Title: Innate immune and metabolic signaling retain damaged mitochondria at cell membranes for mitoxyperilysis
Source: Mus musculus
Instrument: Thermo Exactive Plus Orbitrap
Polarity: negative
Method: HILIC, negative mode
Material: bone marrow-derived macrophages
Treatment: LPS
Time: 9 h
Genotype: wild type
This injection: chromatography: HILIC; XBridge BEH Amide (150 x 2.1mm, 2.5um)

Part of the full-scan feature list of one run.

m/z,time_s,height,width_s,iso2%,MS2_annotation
318.5117,1146,2.1e6,12,-,
307.1146,1146,1.8e6,17,-,
389.1178,1146,1.6e6,14,-,
329.5027,1146,1.1e6,12,-,
60.0167,1150,2.3e6,232,-,
118.9696,1162,1.8e6,100,-,
222.0149,1172,1.5e6,46,-,
140.0121,1174,2.1e6,50,-,
305.0685,1177,4.8e7,10,-,
316.0597,1177,2.1e7,10,-,
327.0507,1177,1.4e7,10,-,
611.1466,1177,1.0e7,10,6,
633.1283,1177,8.1e6,10,8,
677.0935,1177,7.0e6,10,-,
655.1099,1177,5.2e6,10,-,
333.0286,1177,5.0e6,12,-,
306.0667,1177,3.5e6,10,-,
368.0522,1177,3.2e6,10,-,
759.0975,1177,2.4e6,10,8,
344.0195,1177,2.3e6,12,-,
334.0262,1177,1.9e6,12,-,
326.0427,1177,1.4e6,10,-,
317.0576,1177,1.4e6,10,-,
345.0170,1177,1.1e6,12,-,
747.2698,1189,1.3e6,19,-,
425.0807,1191,2.4e6,12,8,
232.1302,1191,1.4e6,12,-,
61.0176,1193,1.2e6,239,-,
273.1567,1203,3.1e6,12,-,C11H21N4O4-
549.1797,1208,3.2e6,10,-,
140.0120,1210,1.3e6,59,-,
246.1458,1210,1.2e6,15,-,
260.1363,1215,1.7e6,12,-,
154.0623,1218,2.1e6,44,-,histidine; C6H9N3O2 [M-H]-
274.1408,1225,1.7e6,20,-,C11H20N3O5-
168.0432,1228,5.6e6,61,-,
242.0799,1228,3.8e6,59,-,C7H17NO6P-
605.1938,1230,1.2e6,15,5,C22H37O19-
244.1415,1233,1.1e6,15,-,
217.0031,1237,2.1e6,12,-,
78.9588,1237,2.1e6,157,-,
890.9742,1242,1.4e6,12,-,
191.0199,1245,9.1e6,57,1,Citric acid; C6H8O7 [M-H]-
133.0144,1245,3.4e6,74,1,
630.2086,1247,1.7e6,12,-,
216.1354,1250,4.1e6,15,-,C9H18N3O3-
306.0766,1250,1.3e6,95,-,
487.6650,1252,1.2e6,10,-,
134.8655,1260,3.2e6,32,-,
132.8680,1260,3.0e6,32,-,
160.8423,1260,2.7e6,27,-,
162.8393,1260,2.5e6,27,31,
123.9022,1260,1.5e6,37,-,
125.9000,1267,1.1e6,22,-,
614.2434,1285,1.4e6,10,-,
767.2503,1287,1.2e6,10,9,
202.1199,1297,1.9e6,18,-,
503.1804,1312,6.1e6,10,-,
494.1563,1312,1.7e6,10,-,
533.1907,1312,1.1e6,10,-,
545.1718,1322,1.4e6,10,-,
584.2077,1322,1.1e6,8,-,
145.0983,1345,3.4e7,15,-,
173.1045,1345,1.2e7,12,-,C6H14N4O2 [M-H]-
131.0827,1345,4.7e6,17,-,
323.1461,1365,2.3e6,13,1,C12H23N2O8-
83.0249,1397,1.9e6,45,-,
68.0138,1407,1.7e6,60,-,
232.9754,1425,3.0e6,146,-,
234.9758,1425,2.0e6,130,-,
160.8422,1450,2.1e6,143,-,
162.8393,1450,2.0e6,143,31,
160.8422,1644,2.0e6,487,-,
201.0256,1681,1.2e7,105,14,
236.9922,1681,1.2e6,107,13,
217.0030,1799,9.9e6,262,1,
75.0084,2269,8.8e6,1087,-,
72.9928,2269,1.7e6,1087,-,
117.0194,2442,1.3e6,1077,-,
293.1758,2510,8.0e6,10,-,
98.0248,2510,2.8e6,25,-,C4H4NO2-
85.0042,2510,1.3e6,20,-,
68.0138,2515,1.7e6,17,-,
83.0249,2517,3.1e6,15,-,
199.1705,2517,1.4e6,10,-,
227.2018,2520,1.7e6,10,-,
255.2329,2522,1.3e7,12,1,
283.2642,2527,1.5e6,22,1,
125.8999,2530,1.6e6,30,-,
134.8655,2532,3.8e6,70,-,
132.8680,2532,3.5e6,70,-,
136.8630,2535,1.2e6,57,-,
223.7983,2537,1.1e6,42,-,
164.8363,2552,1.2e6,73,-,
160.8423,2555,4.1e6,73,-,
162.8393,2555,3.8e6,73,-,
187.8612,2607,1.2e6,103,-,
